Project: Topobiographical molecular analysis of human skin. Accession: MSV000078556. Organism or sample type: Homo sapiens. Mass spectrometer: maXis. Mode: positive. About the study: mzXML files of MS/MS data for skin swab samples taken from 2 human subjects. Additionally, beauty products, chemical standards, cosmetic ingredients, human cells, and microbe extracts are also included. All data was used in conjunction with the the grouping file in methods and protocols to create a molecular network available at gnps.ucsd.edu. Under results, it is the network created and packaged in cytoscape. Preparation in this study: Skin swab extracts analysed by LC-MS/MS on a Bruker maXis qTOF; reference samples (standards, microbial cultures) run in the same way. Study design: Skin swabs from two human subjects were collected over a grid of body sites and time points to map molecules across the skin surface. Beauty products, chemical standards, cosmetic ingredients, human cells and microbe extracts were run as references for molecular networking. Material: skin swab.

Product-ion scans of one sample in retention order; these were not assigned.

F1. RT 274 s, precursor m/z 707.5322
Ion m/z: 251.0985; 251.1773; 337.0935; 365.1343; 365.2711; 366.1383; 397.2228; 494.0337; 515.8114; 532.2040
Relative: 8; 9; 14; 100; 14; 35; 8; 9; 8; 10

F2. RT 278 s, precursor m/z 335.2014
Ion m/z: 105.0321; 143.0610; 149.0606; 150.0621; 178.9830; 197.0449; 215.0222; 251.0576; 300.1996; 333.2060
Relative: 49; 34; 42; 100; 33; 38; 34; 37; 34; 38

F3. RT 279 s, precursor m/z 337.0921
Ion m/z: 105.0369; 159.1218; 200.0087; 225.1053; 255.0870; 268.1191; 303.1924; 318.2872; 335.1820; 335.2160
Relative: 12; 11; 11; 12; 11; 14; 14; 11; 32; 100

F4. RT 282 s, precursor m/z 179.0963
Ion m/z: 105.0330; 106.8869; 123.0427; 137.0948; 145.0878; 155.0701; 161.0944; 162.1016; 163.1293; 177.0838
Relative: 75; 24; 100; 22; 30; 25; 68; 39; 30; 36

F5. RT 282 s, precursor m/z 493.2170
Ion m/z: 172.1249; 179.0028; 193.1185; 228.1252; 229.1443; 247.1728; 311.2117; 329.2082; 491.2560; 491.3046
Relative: 100; 84; 90; 71; 84; 71; 77; 77; 77; 97

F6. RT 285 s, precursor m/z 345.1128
Ion m/z: 91.0510; 105.0320; 153.0220; 163.0729; 164.0782; 165.0778; 228.1163; 244.8840; 245.1828; 254.0910
Relative: 8; 59; 8; 100; 14; 8; 8; 9; 8; 8

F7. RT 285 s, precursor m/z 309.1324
Ion m/z: 137.0560; 141.0673; 157.0621; 162.0645; 173.0574; 235.0723; 255.0978; 267.0973; 277.1247; 307.1835
Relative: 69; 78; 64; 91; 47; 53; 88; 66; 54; 100

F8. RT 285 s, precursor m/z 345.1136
Ion m/z: 105.0323; 106.0326; 135.1186; 163.0734; 164.0773; 196.0964; 205.0990; 240.2262; 270.1316; 291.2053
Relative: 30; 7; 5; 100; 8; 6; 6; 9; 5; 6

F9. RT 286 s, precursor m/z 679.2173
Ion m/z: 267.1564; 330.2083; 337.1025; 338.1085; 339.1044; 365.1327; 366.1378; 367.1441; 387.2018; 441.1246
Relative: 4; 5; 61; 10; 6; 100; 16; 5; 4; 5

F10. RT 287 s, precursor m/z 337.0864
Ion m/z: 163.9786; 168.1366; 188.1474; 195.0990; 215.0048; 231.1380; 257.1822; 299.2359; 319.2492; 335.2147
Relative: 14; 12; 12; 15; 13; 13; 12; 12; 18; 100

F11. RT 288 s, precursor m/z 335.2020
Ion m/z: 105.0318; 115.0771; 149.0586; 150.0621; 151.0975; 155.1097; 179.1065; 223.0934; 299.2497; 333.2040
Relative: 28; 21; 100; 87; 22; 20; 19; 20; 22; 31

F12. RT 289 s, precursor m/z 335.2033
Ion m/z: 105.0339; 106.0359; 149.0580; 150.0608; 151.0608; 161.1345; 171.1092; 216.0322; 333.1620; 333.1989
Relative: 38; 41; 100; 72; 98; 36; 36; 43; 82; 84

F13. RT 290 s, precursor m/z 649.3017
Ion m/z: 105.0287; 182.9801; 183.1145; 245.0831; 261.0992; 319.2233; 335.2175; 337.1024; 338.1055; 647.3046
Relative: 6; 6; 6; 6; 8; 7; 18; 100; 25; 7

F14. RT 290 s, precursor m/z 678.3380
Ion m/z: 190.1242; 258.9981; 333.1992; 335.2146; 337.1027; 338.1066; 365.1338; 366.1375; 367.1364; 675.3776
Relative: 5; 5; 7; 9; 53; 12; 100; 18; 6; 6

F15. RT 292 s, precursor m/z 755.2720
Ion m/z: 143.0761; 189.1277; 211.1479; 227.1713; 228.1312; 296.1021; 324.2329; 605.6853; 639.3191; 752.4858
Relative: 86; 86; 90; 86; 100; 93; 90; 90; 86; 86

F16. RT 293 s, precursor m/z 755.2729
Ion m/z: 169.0974; 179.0853; 182.1070; 195.1114; 205.0845; 254.1511; 259.0589; 337.1057; 606.8650; 741.9262
Relative: 83; 42; 44; 100; 42; 44; 53; 47; 44; 44

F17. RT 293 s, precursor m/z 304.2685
Ion m/z: 127.1062; 141.0713; 154.0863; 161.0916; 237.1033; 247.1291; 256.2600; 257.2646; 271.9120; 275.1508
Relative: 60; 58; 53; 58; 65; 55; 100; 85; 63; 58

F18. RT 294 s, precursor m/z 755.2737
Ion m/z: 129.0667; 143.0856; 155.0948; 169.0970; 196.1111; 200.0734; 200.1212; 455.2010; 696.2733; 735.7385
Relative: 61; 100; 59; 54; 50; 52; 52; 57; 54; 52

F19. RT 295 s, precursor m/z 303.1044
Ion m/z: 105.0349; 121.0629; 166.0806; 178.0545; 185.0946; 199.1409; 211.0642; 215.1652; 228.1103; 245.1143
Relative: 84; 75; 75; 100; 94; 72; 78; 88; 75; 94

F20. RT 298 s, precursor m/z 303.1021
Ion m/z: 105.0296; 114.0577; 149.0600; 150.0606; 156.9773; 163.0717; 217.1176; 237.1155; 243.1003; 301.1614
Relative: 59; 54; 100; 88; 54; 93; 73; 61; 83; 71

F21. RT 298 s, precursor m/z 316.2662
Ion m/z: 105.0320; 124.0805; 125.0916; 149.0575; 150.0601; 153.1253; 167.1455; 245.2255; 272.9424; 289.0275
Relative: 33; 7; 7; 100; 20; 13; 6; 8; 7; 7

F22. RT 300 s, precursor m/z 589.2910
Ion m/z: 213.1117; 227.1255; 383.2000; 401.2146; 402.2154; 415.2301; 553.2958; 554.3007; 571.3066; 572.3206
Relative: 37; 69; 31; 100; 21; 44; 46; 33; 57; 23

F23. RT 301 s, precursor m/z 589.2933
Ion m/z: 213.1096; 227.1251; 383.2014; 397.2235; 401.2135; 415.2328; 553.2972; 554.3009; 571.3081; 572.3152
Relative: 38; 77; 42; 37; 100; 92; 43; 47; 89; 39

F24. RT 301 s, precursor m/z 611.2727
Ion m/z: 105.0716; 123.0785; 131.0819; 195.0713; 294.2120; 309.1915; 337.1029; 397.2351; 436.6847; 523.3756
Relative: 66; 66; 61; 63; 100; 68; 71; 63; 61; 68

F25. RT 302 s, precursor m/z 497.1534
Ion m/z: 139.0690; 140.9155; 201.1774; 261.1082; 262.1166; 307.1497; 342.1133; 400.0933; 427.2059; 495.3217
Relative: 48; 62; 58; 82; 100; 54; 50; 52; 52; 58

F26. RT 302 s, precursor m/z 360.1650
Ion m/z: 105.0318; 163.0731; 164.0789; 234.1310; 289.0919; 305.0765; 317.0471; 323.2207; 341.1211; 353.1745
Relative: 30; 100; 14; 4; 4; 5; 4; 4; 4; 4

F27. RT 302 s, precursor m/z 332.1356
Ion m/z: 105.0311; 105.0757; 106.0342; 149.0577; 149.0905; 150.0635; 277.1799; 277.2151; 279.2270; 291.1712
Relative: 34; 7; 8; 100; 7; 22; 7; 8; 17; 7

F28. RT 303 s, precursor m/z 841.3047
Ion m/z: 92.0554; 119.0869; 131.0860; 133.1018; 159.0843; 221.1338; 222.1295; 245.1205; 316.2016; 520.6365
Relative: 65; 86; 100; 58; 60; 93; 72; 72; 60; 65

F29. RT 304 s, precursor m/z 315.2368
Ion m/z: 105.0315; 147.1041; 149.0581; 150.0602; 169.1203; 216.1053; 226.1268; 254.1703; 279.2292; 295.2292
Relative: 54; 7; 100; 23; 7; 7; 8; 7; 18; 9

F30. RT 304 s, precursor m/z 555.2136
Ion m/z: 91.0517; 131.0831; 173.1297; 181.1211; 227.1190; 261.1059; 295.0993; 365.1396; 495.2162; 495.2633
Relative: 61; 60; 65; 60; 100; 52; 50; 52; 53; 55

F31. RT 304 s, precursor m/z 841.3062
Ion m/z: 105.0308; 128.0620; 157.0970; 237.1585; 279.1679; 421.1991; 460.9347; 541.2269; 744.3003; 837.3823
Relative: 57; 61; 100; 76; 96; 73; 57; 73; 65; 63

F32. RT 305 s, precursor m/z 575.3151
Ion m/z: 227.1253; 261.1078; 337.1032; 365.1315; 369.2218; 387.2349; 415.2279; 539.3157; 557.3276; 558.3310
Relative: 52; 30; 87; 28; 66; 100; 81; 41; 92; 30

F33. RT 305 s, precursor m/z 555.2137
Ion m/z: 105.0715; 131.0848; 146.1026; 161.0941; 265.1746; 284.1339; 319.1817; 321.1151; 424.1948; 553.3161
Relative: 71; 100; 61; 61; 63; 61; 76; 83; 63; 78

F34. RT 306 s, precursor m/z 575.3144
Ion m/z: 227.1252; 245.1381; 337.1017; 365.1319; 369.2242; 387.2357; 388.2414; 415.2285; 539.3212; 557.3275
Relative: 100; 37; 96; 41; 93; 94; 33; 49; 71; 66

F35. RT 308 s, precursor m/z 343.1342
Ion m/z: 105.0320; 106.0356; 145.0999; 163.0730; 164.0774; 202.0695; 229.0930; 245.8495; 302.0905; 341.2093
Relative: 36; 5; 5; 100; 14; 6; 4; 5; 5; 7

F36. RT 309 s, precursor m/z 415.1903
Ion m/z: 101.0621; 107.0803; 117.0685; 118.0715; 119.0836; 120.0864; 135.0782; 160.1140; 255.0870; 401.2158
Relative: 6; 9; 12; 6; 100; 36; 19; 7; 6; 11

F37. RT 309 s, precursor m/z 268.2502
Ion m/z: 125.1013; 135.0793; 170.0601; 178.0536; 179.0560; 219.0819; 224.0923; 229.2256; 237.1125; 266.3121
Relative: 44; 84; 62; 100; 54; 46; 82; 46; 92; 70

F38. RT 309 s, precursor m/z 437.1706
Ion m/z: 105.0695; 155.1097; 167.0890; 229.0811; 247.1291; 261.0435; 315.1630; 316.1944; 411.7371; 435.2646
Relative: 52; 62; 52; 67; 52; 57; 57; 67; 55; 100

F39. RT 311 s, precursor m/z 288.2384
Ion m/z: 95.0847; 106.0852; 107.0879; 227.1986; 228.2027; 270.2400
Relative: 3; 100; 8; 47; 5; 6

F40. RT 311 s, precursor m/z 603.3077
Ion m/z: 97.0996; 125.0942; 227.1250; 365.1330; 397.2183; 398.2231; 415.2299; 416.2353; 567.3154; 585.3248
Relative: 12; 20; 68; 22; 54; 13; 100; 27; 43; 48

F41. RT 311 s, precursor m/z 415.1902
Ion m/z: 91.0529; 103.0570; 117.0563; 119.0830; 120.0883; 135.0778; 177.0860; 226.1956; 275.1511; 401.2151
Relative: 13; 9; 9; 79; 24; 15; 11; 8; 10; 100

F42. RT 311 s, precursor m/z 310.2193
Ion m/z: 125.0970; 126.0416; 137.1321; 149.0954; 193.1628; 233.0615; 264.1720; 266.1371; 267.2248; 295.2238
Relative: 32; 44; 37; 32; 32; 40; 35; 31; 35; 100

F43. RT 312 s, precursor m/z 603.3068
Ion m/z: 97.1015; 261.1043; 365.1334; 397.2186; 415.2306; 416.2304; 567.3084; 568.3275; 585.3211; 587.3235
Relative: 26; 42; 100; 29; 76; 34; 41; 25; 26; 18

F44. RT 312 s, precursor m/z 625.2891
Ion m/z: 182.1206; 238.0351; 243.1108; 261.1014; 335.2183; 337.1023; 337.2303; 338.1062; 389.2437; 443.1859
Relative: 9; 9; 9; 12; 11; 100; 11; 28; 10; 9

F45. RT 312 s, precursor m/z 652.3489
Ion m/z: 182.0669; 335.2160; 337.1028; 338.1032; 338.2337; 357.2137; 365.1339; 484.2289; 639.3695; 649.3445
Relative: 5; 5; 100; 18; 5; 4; 16; 4; 5; 5

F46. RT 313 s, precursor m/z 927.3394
Ion m/z: 227.1372; 245.9382; 247.1479; 305.1868; 365.2071; 454.9571; 677.9788; 923.0095; 924.0165; 925.0128
Relative: 12; 14; 12; 13; 18; 13; 17; 100; 86; 18

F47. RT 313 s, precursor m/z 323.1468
Ion m/z: 115.0545; 116.0575; 121.0600; 133.0608; 144.0538; 151.0720; 176.0789; 177.0877; 259.1683; 292.1457
Relative: 37; 42; 37; 45; 37; 53; 100; 40; 58; 41

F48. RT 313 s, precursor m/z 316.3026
Ion m/z: 105.0318; 116.9960; 149.0584; 150.0641; 163.0723; 173.1150; 178.0996; 208.2172; 261.2201; 279.2277
Relative: 21; 5; 100; 12; 11; 5; 5; 5; 7; 9

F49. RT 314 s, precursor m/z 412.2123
Ion m/z: 105.0318; 123.0418; 177.0896; 178.0923; 195.0989; 201.1098; 273.1669; 274.1726; 377.1927; 395.2051
Relative: 19; 4; 100; 15; 6; 12; 12; 4; 10; 4

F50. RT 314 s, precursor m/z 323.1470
Ion m/z: 115.0529; 116.0624; 133.0630; 157.1070; 176.0799; 185.0934; 193.0901; 281.1154; 321.1076; 321.2022
Relative: 8; 7; 8; 8; 12; 10; 8; 7; 100; 14

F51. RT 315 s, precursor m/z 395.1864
Ion m/z: 101.0588; 105.0319; 111.0444; 123.0444; 177.0892; 178.0924; 201.1099; 202.1090; 273.1693; 377.1948
Relative: 6; 32; 4; 8; 100; 19; 8; 5; 15; 7

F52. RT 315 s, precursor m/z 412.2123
Ion m/z: 105.0313; 123.0426; 177.0887; 178.0931; 195.0971; 201.1110; 273.1678; 274.1758; 377.1944; 395.2004
Relative: 19; 7; 100; 13; 6; 9; 15; 5; 7; 7

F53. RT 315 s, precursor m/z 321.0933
Ion m/z: 107.0433; 120.0521; 123.0815; 125.0925; 129.0660; 223.0667; 229.1143; 269.1228; 275.0850; 287.1581
Relative: 86; 86; 79; 82; 89; 96; 100; 82; 82; 96

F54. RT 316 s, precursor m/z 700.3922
Ion m/z: 105.0690; 107.0465; 121.0635; 163.0728; 165.0905; 177.1082; 221.1349; 683.3959; 684.3977; 685.3937
Relative: 38; 19; 51; 20; 25; 19; 22; 100; 58; 37

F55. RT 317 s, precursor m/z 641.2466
Ion m/z: 129.0638; 143.0848; 163.0786; 175.0940; 199.1460; 259.1632; 313.2001; 343.1951; 365.1391; 639.3261
Relative: 68; 87; 60; 60; 100; 70; 68; 60; 60; 70

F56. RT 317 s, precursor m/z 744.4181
Ion m/z: 105.0673; 121.0639; 133.0811; 195.1157; 385.2216; 446.2559; 709.3871; 727.4227; 728.4252; 741.4066
Relative: 21; 47; 19; 17; 17; 18; 14; 100; 22; 15

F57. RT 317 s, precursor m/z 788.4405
Ion m/z: 105.0694; 121.0648; 147.0800; 149.0921; 177.1078; 313.1772; 353.2141; 727.4329; 771.4456; 772.4487
Relative: 47; 36; 28; 30; 25; 27; 23; 31; 100; 39

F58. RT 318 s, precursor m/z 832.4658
Ion m/z: 91.0529; 105.0698; 121.0623; 139.0338; 218.1620; 313.1475; 340.9927; 715.3307; 815.4753; 816.4659
Relative: 36; 99; 100; 36; 46; 40; 36; 36; 99; 69

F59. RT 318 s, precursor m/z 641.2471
Ion m/z: 95.0882; 107.0906; 119.0848; 143.0842; 143.1071; 199.1449; 338.1084; 359.1931; 607.3897; 638.3619
Relative: 61; 61; 57; 94; 63; 98; 100; 61; 83; 72

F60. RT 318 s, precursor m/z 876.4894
Ion m/z: 89.0587; 105.0667; 117.0713; 121.0625; 123.0441; 230.0995; 265.1650; 365.1394; 859.4979; 860.5057
Relative: 38; 52; 39; 41; 39; 53; 42; 52; 100; 48

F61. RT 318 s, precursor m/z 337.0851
Ion m/z: 117.0068; 125.0948; 143.0786; 151.1098; 163.0254; 184.0791; 199.1410; 218.1238; 261.0854; 335.2145
Relative: 14; 13; 13; 13; 13; 13; 13; 19; 15; 100

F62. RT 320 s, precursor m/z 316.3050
Ion m/z: 105.0318; 106.0336; 149.0574; 150.0602; 151.1078; 151.1440; 177.0873; 198.1489; 207.1714; 281.2448
Relative: 15; 3; 100; 16; 3; 3; 6; 2; 3; 3

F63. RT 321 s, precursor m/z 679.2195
Ion m/z: 126.0995; 163.0748; 243.0920; 264.1428; 337.1028; 338.1054; 365.1343; 366.1366; 367.1387; 516.2045
Relative: 4; 7; 5; 4; 61; 11; 100; 20; 6; 4

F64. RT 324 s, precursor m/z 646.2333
Ion m/z: 105.0322; 149.0583; 150.0613; 315.1201; 316.1260; 317.1227; 332.1471; 337.1027
Relative: 8; 55; 4; 23; 4; 2; 3; 100

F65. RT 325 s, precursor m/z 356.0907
Ion m/z: 105.0312; 141.0878; 149.0578; 203.0938; 266.0267; 293.0650; 295.1470; 312.0857; 341.2642; 354.0775
Relative: 20; 6; 100; 7; 6; 7; 6; 7; 6; 7

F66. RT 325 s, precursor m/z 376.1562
Ion m/z: 105.0322; 117.0024; 117.0712; 149.0581; 150.0599; 151.0641; 152.1036; 289.0985; 347.1881; 369.2016
Relative: 19; 3; 3; 100; 11; 5; 3; 3; 3; 3

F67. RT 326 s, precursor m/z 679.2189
Ion m/z: 97.0622; 163.0735; 307.2576; 337.1042; 337.2543; 338.1054; 339.1094; 365.1340; 366.1367; 367.1418
Relative: 3; 3; 3; 56; 3; 15; 4; 100; 35; 4

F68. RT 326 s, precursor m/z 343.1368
Ion m/z: 105.0323; 106.0336; 127.0793; 149.0620; 163.0730; 163.1141; 164.0752; 254.2145; 309.1389; 341.2543
Relative: 51; 6; 7; 8; 100; 6; 24; 9; 8; 9

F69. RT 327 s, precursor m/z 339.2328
Ion m/z: 337.1023; 337.2040
Relative: 100; 3

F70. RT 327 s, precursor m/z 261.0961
Ion m/z: 125.1036; 127.1062; 135.1117; 153.0897; 171.1023; 179.1867; 183.1387; 220.0217; 231.1893; 259.1089
Relative: 68; 81; 71; 74; 81; 81; 81; 71; 71; 100

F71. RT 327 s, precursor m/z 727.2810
Ion m/z: 131.0834; 141.0703; 155.0805; 183.1102; 184.1167; 225.1616; 275.2003; 411.2399; 461.2888; 710.4252
Relative: 43; 34; 70; 49; 38; 100; 37; 38; 38; 36

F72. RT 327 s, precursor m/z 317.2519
Ion m/z: 97.1000; 105.0313; 106.0349; 111.1173; 137.1305; 149.0577; 150.0612; 155.1062; 221.2191; 245.2247
Relative: 5; 36; 11; 7; 4; 100; 18; 4; 5; 5

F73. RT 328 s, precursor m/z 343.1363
Ion m/z: 104.9493; 105.0322; 106.0336; 109.1018; 163.0738; 164.0771; 225.1680; 240.0360; 301.1719; 326.2282
Relative: 8; 69; 8; 8; 100; 18; 9; 8; 8; 8

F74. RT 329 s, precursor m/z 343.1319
Ion m/z: 105.0319; 106.0351; 135.1163; 149.1342; 163.0737; 164.0760; 237.1707; 257.7901; 303.1037; 319.1746
Relative: 40; 8; 4; 5; 100; 17; 4; 5; 5; 6

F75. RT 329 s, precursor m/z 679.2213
Ion m/z: 123.0793; 136.0864; 337.1025; 338.1101; 365.1327; 366.1376; 367.1427; 411.2007; 454.3408; 677.4010
Relative: 3; 3; 58; 10; 100; 19; 7; 3; 3; 3

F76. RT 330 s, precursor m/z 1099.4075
Ion m/z: 193.1017; 207.1194; 619.2813; 679.3010; 799.3427; 800.3591; 859.3773; 919.3859; 979.4275; 980.4250
Relative: 73; 89; 48; 61; 58; 49; 69; 93; 100; 49

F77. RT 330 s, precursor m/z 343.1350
Ion m/z: 91.0529; 105.0323; 163.0733; 164.0722; 183.1334; 218.1060; 241.0813; 307.2297; 317.1674; 320.1735
Relative: 5; 43; 100; 8; 5; 5; 6; 9; 7; 5

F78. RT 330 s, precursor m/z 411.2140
Ion m/z: 107.0885; 109.0997; 132.1035; 163.0786; 243.1509; 313.1297; 347.1029; 388.2752; 391.1387; 409.2104
Relative: 93; 83; 83; 90; 90; 93; 86; 83; 100; 83

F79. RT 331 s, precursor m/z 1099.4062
Ion m/z: 193.1009; 357.2199; 417.2397; 477.2599; 559.2673; 619.2815; 680.3099; 799.3415; 859.3735; 1095.4918
Relative: 70; 80; 74; 72; 70; 87; 70; 93; 87; 100

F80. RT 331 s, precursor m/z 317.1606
Ion m/z: 91.0548; 105.0315; 123.1190; 149.0578; 150.0597; 177.0882; 246.2001; 297.2960; 299.1619; 300.1634
Relative: 6; 39; 6; 100; 21; 9; 7; 9; 18; 12

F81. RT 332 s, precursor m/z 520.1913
Ion m/z: 105.0314; 117.0842; 149.0584; 163.0730; 184.0675; 193.0850; 293.0974; 294.1005; 337.1228; 498.4868
Relative: 47; 10; 100; 14; 9; 44; 44; 13; 23; 10

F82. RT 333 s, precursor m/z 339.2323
Ion m/z: 103.0193; 139.1088; 163.0742; 299.1630; 300.1732; 317.1720; 318.1771; 321.2594; 337.1022; 337.2313
Relative: 3; 3; 4; 13; 4; 8; 3; 3; 100; 13

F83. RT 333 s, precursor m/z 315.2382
Ion m/z: 105.0317; 149.0577; 150.0630; 179.1385; 245.2258; 253.2481; 263.2326; 279.2280; 299.1634; 313.1575
Relative: 29; 100; 9; 8; 9; 8; 10; 9; 7; 7

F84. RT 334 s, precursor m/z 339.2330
Ion m/z: 95.0843; 105.0308; 155.0701; 163.0713; 197.0924; 276.1577; 299.1623; 300.1648; 317.1742; 337.1025
Relative: 4; 4; 3; 6; 4; 3; 12; 4; 13; 100

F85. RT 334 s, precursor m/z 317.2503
Ion m/z: 105.0320; 149.0585; 150.0601; 177.0869; 196.0555; 253.2492; 263.2388; 277.1729; 299.1621; 299.2588
Relative: 33; 100; 36; 8; 8; 9; 10; 12; 16; 8

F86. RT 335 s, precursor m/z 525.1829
Ion m/z: 105.0340; 107.0844; 211.1565; 311.2959; 366.2088; 409.1350; 425.2847; 429.6954; 489.3533; 522.2115
Relative: 65; 62; 68; 71; 68; 65; 76; 79; 100; 65

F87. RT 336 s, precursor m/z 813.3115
Ion m/z: 128.0606; 197.1259; 209.1294; 251.1839; 296.2957; 435.2314; 466.1180; 740.9083; 809.3899; 811.4789
Relative: 63; 42; 100; 38; 41; 38; 38; 42; 41; 39

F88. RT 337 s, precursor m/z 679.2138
Ion m/z: 130.0776; 199.0566; 200.0874; 337.1028; 338.1043; 365.1342; 366.1373; 367.1383; 510.1153; 677.3858
Relative: 4; 4; 4; 61; 20; 100; 28; 11; 4; 4

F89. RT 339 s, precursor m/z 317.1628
Ion m/z: 105.0318; 149.0582; 150.0637; 177.0895; 178.0916; 213.1663; 237.1890; 261.2165; 299.1638; 315.1629
Relative: 24; 100; 19; 6; 5; 6; 6; 5; 18; 6

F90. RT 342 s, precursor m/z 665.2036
Ion m/z: 272.2171; 317.1639; 337.1022; 338.1031; 351.1179; 352.1211; 393.1010; 393.2271; 663.3243; 663.3745
Relative: 15; 11; 88; 13; 100; 32; 10; 10; 12; 20

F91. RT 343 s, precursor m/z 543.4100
Ion m/z: 90.0564; 105.0349; 109.0997; 111.0417; 177.0860; 183.1685; 272.2190; 273.2215; 340.9228; 507.4924
Relative: 3; 5; 2; 3; 3; 3; 100; 20; 3; 2

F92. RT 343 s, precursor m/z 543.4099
Ion m/z: 177.0902; 183.1756; 227.1355; 272.2201; 273.2236; 274.2204; 321.9318; 377.1905; 480.4780
Relative: 2; 2; 2; 100; 19; 4; 2; 2; 2

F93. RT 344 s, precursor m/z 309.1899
Ion m/z: 123.0423; 193.1212; 194.1267; 194.1672; 245.1880; 274.1900; 291.1945; 293.2051; 295.2053; 295.7863
Relative: 10; 100; 13; 7; 7; 7; 14; 9; 8; 7

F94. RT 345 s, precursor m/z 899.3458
Ion m/z: 143.0809; 160.1267; 167.0822; 182.1045; 278.1878; 337.2087; 419.2222; 624.2837; 818.4006; 895.4299
Relative: 100; 68; 91; 61; 68; 80; 66; 89; 64; 73

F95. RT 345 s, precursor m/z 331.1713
Ion m/z: 105.0322; 106.0828; 109.0582; 135.1187; 149.0582; 150.0618; 197.1483; 201.1097; 294.2121; 313.1833
Relative: 38; 5; 5; 5; 100; 20; 5; 5; 7; 7

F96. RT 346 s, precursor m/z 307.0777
Ion m/z: 123.1192; 153.0889; 163.0717; 165.0923; 171.0986; 201.1160; 245.1929; 263.2001; 291.1925; 292.1952
Relative: 7; 12; 17; 9; 7; 7; 10; 13; 100; 7

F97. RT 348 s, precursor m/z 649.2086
Ion m/z: 337.1030; 338.1055; 365.1342; 366.1376; 367.1388
Relative: 100; 16; 88; 15; 2

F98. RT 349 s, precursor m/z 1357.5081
Ion m/z: 155.0850; 637.3148; 1057.4949; 1117.4702; 1177.5027; 1237.5314; 1238.5385; 1297.5493; 1298.5437; 1353.6058
Relative: 49; 60; 67; 79; 88; 58; 63; 100; 76; 58

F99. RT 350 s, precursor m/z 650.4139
Ion m/z: 129.0683; 150.0704; 279.2256; 288.1663; 317.1869; 337.1019; 338.1066; 339.1081; 365.1299; 633.4235
Relative: 5; 4; 5; 5; 5; 100; 31; 8; 6; 6

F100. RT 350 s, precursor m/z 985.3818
Ion m/z: 143.0809; 171.1159; 194.1034; 357.1491; 363.2292; 543.3016; 565.2720; 625.2890; 981.4642; 983.5691
Relative: 38; 40; 39; 100; 43; 36; 49; 34; 34; 34
